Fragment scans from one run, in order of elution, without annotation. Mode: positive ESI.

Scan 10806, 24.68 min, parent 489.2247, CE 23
strong (>30%): 489.2259
medium (5-30%): 346.1515 229.7562 228.9706 191.9322 174.0927 108.8804
weak (<5%): 327.9512

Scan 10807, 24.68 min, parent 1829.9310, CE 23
strong (>30%): 1290.3719 462.0593 306.2067 228.9703 228.9577 210.4996 202.0892 188.0583 160.4091 153.3600

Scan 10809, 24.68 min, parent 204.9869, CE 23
strong (>30%): 204.9871
medium (5-30%): 88.9786 47.9881

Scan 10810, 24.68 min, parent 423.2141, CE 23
strong (>30%): 258.5345 112.7688 106.1189 103.0279 97.9612 85.5062 65.8521

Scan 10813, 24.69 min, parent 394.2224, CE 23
strong (>30%): 228.9603 98.9081 88.9781 57.9381

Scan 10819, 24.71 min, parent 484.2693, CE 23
strong (>30%): 484.2749 266.2413 194.0389
medium (5-30%): 233.2408

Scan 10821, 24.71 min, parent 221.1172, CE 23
strong (>30%): 221.1172
medium (5-30%): 165.0550 90.9768
weak (<5%): 205.1101

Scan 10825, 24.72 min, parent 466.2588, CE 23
strong (>30%): 202.0779
medium (5-30%): 360.9005 228.9683 88.9783 74.0599

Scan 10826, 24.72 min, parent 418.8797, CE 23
strong (>30%): 202.0782
medium (5-30%): 295.3214 217.2307 203.0828 163.0912 137.1582 77.0635

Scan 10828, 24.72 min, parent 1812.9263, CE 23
strong (>30%): 202.0780
medium (5-30%): 1744.6591 1162.9587 1046.2769 841.3947 593.7047 254.8701 219.3371

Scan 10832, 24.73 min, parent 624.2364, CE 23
strong (>30%): 202.0778
medium (5-30%): 295.1053 259.9078 101.9838 70.0925

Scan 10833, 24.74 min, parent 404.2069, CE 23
strong (>30%): 202.0776
medium (5-30%): 280.0447 238.1516 228.9645 207.1526 197.1083 145.9907 134.1075 65.0883 53.0807

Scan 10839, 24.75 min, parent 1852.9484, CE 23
strong (>30%): 228.9665 202.0779
medium (5-30%): 1799.1031 869.4904 796.9354 786.5430 490.8686 338.8307 286.5485 283.9684 230.1276 172.1687

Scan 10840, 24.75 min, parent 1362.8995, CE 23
strong (>30%): 202.0778
medium (5-30%): 565.1683 496.9055 172.7819

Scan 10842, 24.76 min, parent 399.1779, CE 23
strong (>30%): 399.1776
weak (<5%): 340.7629 260.3234 211.0196 183.0548

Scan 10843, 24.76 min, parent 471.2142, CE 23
strong (>30%): 471.2143 228.9661
medium (5-30%): 447.6604 357.0038 226.8725 96.9898

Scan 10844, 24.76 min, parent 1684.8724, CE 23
strong (>30%): 1666.5835 579.2773 294.4089 244.9164 228.9747 228.9589
medium (5-30%): 852.5213 572.2999

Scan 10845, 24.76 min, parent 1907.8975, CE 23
strong (>30%): 905.9138 713.6167 491.7973 419.9324 217.0363 207.7812 194.2539 171.4575 161.0514

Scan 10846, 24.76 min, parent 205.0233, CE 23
strong (>30%): 205.0233
medium (5-30%): 137.9292 109.1343 88.9782 60.0680

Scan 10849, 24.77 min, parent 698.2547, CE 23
strong (>30%): 659.5873 566.6465 496.4093 369.1223 313.9048 295.1030 292.9557 261.0146 111.0374 82.0413

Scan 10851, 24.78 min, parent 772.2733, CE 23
strong (>30%): 632.1534 535.5821 363.9081 269.9419 167.8609 166.8060

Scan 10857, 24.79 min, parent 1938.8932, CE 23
strong (>30%): 849.6143 675.7450 572.4675 542.1362 509.3436 481.2308 457.7268 237.1648 231.0442 223.9362

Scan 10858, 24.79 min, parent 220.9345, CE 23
strong (>30%): 90.9766
medium (5-30%): 89.1095

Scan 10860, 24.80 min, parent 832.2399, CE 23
strong (>30%): 355.0701
medium (5-30%): 736.4288 726.1602 503.1046 429.0878 415.0369 299.0619 281.0511 267.2441 239.0950 221.0847 171.8113 160.9846 159.0234 88.9784

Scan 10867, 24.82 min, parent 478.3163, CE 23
strong (>30%): 457.6659 383.2589 303.9100 273.1843 154.9782 78.0067 74.0744

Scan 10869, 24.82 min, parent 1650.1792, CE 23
strong (>30%): 228.9663
medium (5-30%): 1361.0125 1204.2976 1182.7180 1137.4755 623.7030 417.4552 390.0921 226.4519 203.0703 151.1087

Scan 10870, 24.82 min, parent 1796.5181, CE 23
strong (>30%): 1426.0532 448.7118 435.8145 267.1334 228.9644 199.6432

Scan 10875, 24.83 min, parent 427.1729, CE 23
strong (>30%): 427.1723 228.9712
medium (5-30%): 136.9883 128.0446 88.9783 79.0582 75.8924

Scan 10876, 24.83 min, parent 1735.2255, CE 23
strong (>30%): 1417.6366 1200.8370 385.3978 314.3189 225.4381 212.5958 160.3001

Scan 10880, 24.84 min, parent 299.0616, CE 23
strong (>30%): 228.9604 225.1272 68.9969
medium (5-30%): 239.1911 114.8838 97.9467

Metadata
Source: Homo sapiens
Mass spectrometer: Thermo Orbitrap Exploris 240
Time: 24 hours post infection
Strain: HFF-hTERT fibroblasts
Treatment: HCMV infection (TB40/E-GFP)
Material: cultured fibroblast cells
This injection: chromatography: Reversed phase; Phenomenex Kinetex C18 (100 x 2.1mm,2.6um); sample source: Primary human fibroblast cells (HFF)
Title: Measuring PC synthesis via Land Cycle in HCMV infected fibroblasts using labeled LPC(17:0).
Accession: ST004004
